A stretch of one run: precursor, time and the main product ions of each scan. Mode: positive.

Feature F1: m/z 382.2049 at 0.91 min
[62.0107, 31]
[72.0807, 999]
[118.0862, 40]
[364.1955, 39]
[382.2044, 170]

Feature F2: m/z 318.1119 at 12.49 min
[113.9637, 27]
[197.8905, 142]
[198.8540, 54]
[208.8829, 70]
[211.0630, 26]
[214.8945, 141]
[215.9006, 135]
[225.8850, 72]
[226.8488, 56]
[229.0745, 53]
[235.8702, 65]
[244.8589, 347]
[248.8777, 50]
[253.8797, 236]
[254.0683, 104]
[254.8436, 219]
[266.9126, 76]
[267.8950, 112]
[272.0798, 999]
[272.8541, 639]
[273.0847, 78]
[276.8961, 155]
[277.8599, 64]
[278.0499, 57]
[290.0901, 370]
[294.9068, 62]
[295.0958, 177]
[295.8649, 84]

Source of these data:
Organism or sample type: Alternaria
Mass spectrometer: Q Exactive
Study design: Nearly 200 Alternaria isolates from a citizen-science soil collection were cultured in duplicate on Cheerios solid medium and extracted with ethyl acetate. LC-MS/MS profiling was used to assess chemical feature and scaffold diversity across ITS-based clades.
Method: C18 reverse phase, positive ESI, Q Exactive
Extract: ethyl acetate
Time: 3 weeks
Material: fungal culture extract
Title: Chemical and Genetic Fungal Diversity
Keywords: LCMS, ALTERNARIA
